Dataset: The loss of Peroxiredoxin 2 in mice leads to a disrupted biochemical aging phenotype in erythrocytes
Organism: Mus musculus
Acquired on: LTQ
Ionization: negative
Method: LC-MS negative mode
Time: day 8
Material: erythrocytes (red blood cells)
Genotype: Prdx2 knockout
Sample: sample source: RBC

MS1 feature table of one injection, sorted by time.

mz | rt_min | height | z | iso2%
406.8 | 0.70 | 1.0e4 | - | -
708.7 | 0.70 | 1.0e4 | - | -
447.2 | 0.70 | 9.9e3 | - | -
884.4 | 0.70 | 8.9e3 | - | -
757.6 | 0.70 | 8.6e3 | - | -
812.7 | 0.70 | 8.2e3 | - | -
780.0 | 0.70 | 8.1e3 | - | -
562.3 | 0.70 | 8.1e3 | - | -
966.1 | 0.70 | 7.1e3 | - | -
745.2 | 0.70 | 6.7e3 | - | -
349.0 | 0.70 | 6.4e3 | - | -
309.9 | 0.70 | 6.3e3 | - | -
667.8 | 0.71 | 1.3e4 | - | -
809.5 | 0.71 | 1.2e4 | - | -
769.1 | 0.71 | 1.2e4 | 1 | -
662.8 | 0.71 | 1.2e4 | - | -
869.2 | 0.71 | 1.1e4 | - | -
695.2 | 0.71 | 1.1e4 | - | -
367.7 | 0.71 | 1.1e4 | - | -
843.5 | 0.71 | 1.1e4 | - | -
167.1 | 0.71 | 1.1e4 | - | -
719.4 | 0.71 | 1.1e4 | - | -
781.8 | 0.71 | 1.1e4 | - | -
657.4 | 0.71 | 1.0e4 | - | -
806.9 | 0.71 | 9.6e3 | - | -
804.1 | 0.71 | 9.0e3 | - | -
710.6 | 0.71 | 9.0e3 | - | -
531.0 | 0.71 | 8.9e3 | - | -
647.1 | 0.71 | 8.9e3 | - | -
759.5 | 0.71 | 8.8e3 | - | -
227.1 | 0.71 | 8.8e3 | - | -
842.2 | 0.71 | 8.6e3 | - | -
496.0 | 0.71 | 8.3e3 | - | -
136.1 | 0.71 | 7.9e3 | - | -
808.6 | 0.71 | 7.6e3 | - | -
696.5 | 0.71 | 7.4e3 | - | -
298.8 | 0.71 | 7.4e3 | - | -
274.0 | 0.71 | 6.4e3 | - | -
258.9 | 0.71 | 5.9e3 | - | -
654.7 | 0.71 | 1.2e4 | - | -
225.1 | 0.71 | 1.2e4 | - | -
603.9 | 0.71 | 1.2e4 | - | -
793.4 | 0.71 | 1.2e4 | - | -
620.6 | 0.71 | 1.1e4 | - | -
598.0 | 0.71 | 1.1e4 | - | -
815.7 | 0.71 | 1.1e4 | - | -
397.8 | 0.71 | 1.1e4 | - | -
720.3 | 0.71 | 1.1e4 | - | -
902.0 | 0.71 | 1.0e4 | - | -
731.5 | 0.71 | 9.7e3 | - | -
916.6 | 0.71 | 9.7e3 | - | -
830.8 | 0.71 | 8.6e3 | - | -
905.9 | 0.71 | 8.4e3 | - | -
362.7 | 0.71 | 8.3e3 | - | -
117.2 | 0.71 | 7.9e3 | - | -
798.7 | 0.72 | 1.2e4 | - | -
579.7 | 0.72 | 1.2e4 | - | -
226.0 | 0.72 | 1.2e4 | - | -
885.8 | 0.72 | 1.1e4 | - | -
601.0 | 0.72 | 1.1e4 | - | -
208.1 | 0.72 | 1.1e4 | - | -
736.1 | 0.72 | 1.1e4 | - | -
323.0 | 0.72 | 9.7e3 | - | -
849.9 | 0.72 | 9.2e3 | - | -
876.1 | 0.72 | 9.1e3 | - | -
878.1 | 0.72 | 8.7e3 | - | -
825.6 | 0.72 | 8.5e3 | - | -
784.5 | 0.72 | 8.2e3 | - | -
443.8 | 0.72 | 6.9e3 | - | -
689.7 | 0.72 | 6.4e3 | - | -
147.1 | 0.73 | 1.1e4 | - | -
855.8 | 0.73 | 1.1e4 | - | -
645.8 | 0.73 | 1.1e4 | - | -
313.1 | 0.73 | 9.0e3 | - | -
925.7 | 0.73 | 8.1e3 | - | -
360.1 | 0.73 | 8.1e3 | - | -
174.1 | 0.73 | 7.3e3 | - | -
178.2 | 0.74 | 4.5e3 | - | -
249.1 | 0.75 | 1.1e4 | - | -
438.9 | 0.75 | 4.4e3 | - | -
538.7 | 0.75 | 2.6e3 | - | -
339.1 | 0.75 | 2.6e3 | - | -
535.8 | 0.75 | 1.7e3 | - | -
377.2 | 0.76 | 6.4e3 | - | -
214.2 | 0.76 | 4.6e3 | - | -
141.2 | 0.76 | 3.9e3 | - | -
401.1 | 0.76 | 3.7e3 | - | -
376.3 | 0.76 | 3.1e3 | - | -
452.4 | 0.76 | 2.3e3 | - | -
198.1 | 0.76 | 2.2e3 | - | -
110.2 | 0.76 | 2.2e3 | - | -
243.2 | 0.76 | 2.0e3 | - | -
274.2 | 0.76 | 1.2e3 | - | -
148.3 | 0.76 | 6.6e3 | - | -
341.9 | 0.76 | 3.9e3 | 1 | -
293.5 | 0.76 | 1.8e3 | - | -
282.2 | 0.76 | 1.6e3 | - | -
384.1 | 0.76 | 1.2e3 | - | -
612.7 | 0.77 | 7.3e3 | - | -
416.1 | 0.77 | 6.3e3 | - | -
479.8 | 0.77 | 5.0e3 | 1 | -
338.0 | 0.77 | 4.8e3 | 1 | -
341.1 | 0.77 | 3.8e3 | - | -
176.2 | 0.77 | 3.0e3 | - | -
304.1 | 0.77 | 2.7e3 | - | -
404.0 | 0.77 | 2.7e3 | - | -
297.4 | 0.77 | 2.5e3 | - | -
626.7 | 0.77 | 2.0e3 | 1 | -
195.0 | 0.78 | 2.6e3 | - | -
322.1 | 0.78 | 1.8e3 | - | -
651.0 | 0.78 | 1.5e3 | - | -
237.3 | 0.78 | 9.7e2 | - | -
240.2 | 0.78 | 9.7e2 | - | -
114.2 | 0.79 | 7.0e3 | - | -
207.9 | 0.79 | 4.3e3 | - | -
379.6 | 0.79 | 1.3e3 | - | -
102.2 | 0.79 | 3.7e3 | - | -
348.2 | 0.79 | 1.6e3 | - | -
235.1 | 0.79 | 1.5e3 | - | -
539.3 | 0.79 | 9.8e2 | - | -
420.1 | 0.79 | 9.4e2 | - | -
253.2 | 0.80 | 1.1e4 | - | -
295.2 | 0.80 | 1.0e3 | - | -
286.2 | 0.81 | 1.7e3 | - | -
468.1 | 0.81 | 1.5e3 | - | -
352.1 | 0.81 | 1.3e3 | - | -
360.4 | 0.82 | 1.1e3 | 1 | -
312.0 | 0.82 | 2.9e3 | - | -
364.2 | 0.82 | 2.4e3 | - | -
204.1 | 0.82 | 1.5e3 | - | -
274.0 | 0.82 | 1.4e3 | - | -
457.1 | 0.82 | 9.5e2 | - | -
218.0 | 0.83 | 1.2e3 | - | -
266.3 | 0.83 | 9.6e2 | - | -
311.1 | 0.84 | 1.5e3 | - | -
473.2 | 0.85 | 1.3e3 | - | -
387.0 | 0.86 | 2.3e3 | 1 | 20
422.8 | 0.86 | 2.1e3 | 1 | -
406.8 | 0.86 | 1.1e3 | - | -
278.3 | 0.87 | 1.4e3 | - | -
524.2 | 0.87 | 1.1e3 | - | -
360.1 | 0.88 | 4.8e3 | 1 | -
140.1 | 0.89 | 2.5e3 | - | -
144.3 | 0.89 | 4.9e3 | - | -
310.2 | 0.89 | 1.5e3 | - | -
379.2 | 0.89 | 1.0e3 | - | -
558.2 | 0.90 | 1.4e3 | - | -
643.0 | 0.91 | 2.8e3 | 1 | -
252.4 | 0.91 | 1.4e3 | - | -
321.9 | 0.91 | 1.2e3 | - | -
506.0 | 0.91 | 1.2e3 | 1 | -
645.2 | 0.91 | 9.8e2 | - | -
338.2 | 0.91 | 9.6e2 | - | -
321.3 | 0.92 | 1.3e3 | - | -
329.6 | 0.93 | 1.6e3 | - | -
298.4 | 0.93 | 9.5e2 | - | -
202.0 | 0.95 | 1.8e3 | - | -
543.9 | 0.95 | 1.8e3 | - | -
120.3 | 0.95 | 4.5e3 | - | -
263.2 | 0.95 | 3.7e3 | - | -
142.2 | 0.95 | 1.9e3 | - | -
247.9 | 0.95 | 1.1e3 | - | -
482.3 | 0.95 | 9.4e2 | 1 | -
203.0 | 0.96 | 2.4e3 | - | -
485.1 | 0.96 | 1.1e3 | 1 | -
224.1 | 0.97 | 2.8e3 | - | -
363.6 | 0.97 | 1.8e3 | - | -
503.2 | 0.98 | 1.0e3 | - | -
306.1 | 0.99 | 1.8e3 | - | -
486.9 | 0.99 | 1.5e3 | - | -
300.7 | 0.99 | 1.1e3 | - | -
315.6 | 0.99 | 9.7e2 | - | -
313.1 | 1.01 | 1.1e3 | - | -
382.6 | 1.01 | 9.6e2 | - | -
127.1 | 1.01 | 1.1e4 | - | -
417.0 | 1.01 | 1.1e3 | - | -
637.2 | 1.01 | 1.0e3 | - | -
338.7 | 1.01 | 9.7e2 | - | -
174.3 | 1.02 | 1.3e3 | - | -
285.8 | 1.02 | 1.2e3 | - | -
245.0 | 1.03 | 5.0e3 | - | -
296.5 | 1.03 | 1.1e3 | - | -
200.1 | 1.05 | 3.2e3 | - | -
320.4 | 1.05 | 2.5e3 | - | -
344.3 | 1.07 | 1.1e3 | - | -
434.0 | 1.08 | 1.9e3 | - | -
224.0 | 1.08 | 3.5e3 | - | -
174.0 | 1.08 | 1.2e3 | - | -
212.2 | 1.09 | 3.6e3 | - | -
196.3 | 1.10 | 3.0e3 | - | -
194.1 | 1.10 | 1.6e3 | - | -
280.6 | 1.10 | 1.0e3 | - | -
341.2 | 1.11 | 2.3e3 | 1 | 29
251.1 | 1.11 | 1.6e3 | - | -
630.7 | 1.11 | 1.2e3 | 1 | -
237.1 | 1.11 | 1.1e3 | - | -
301.2 | 1.11 | 1.1e3 | - | -
196.9 | 1.11 | 9.8e3 | - | -
167.1 | 1.11 | 6.2e3 | - | -
325.1 | 1.11 | 2.8e3 | - | -
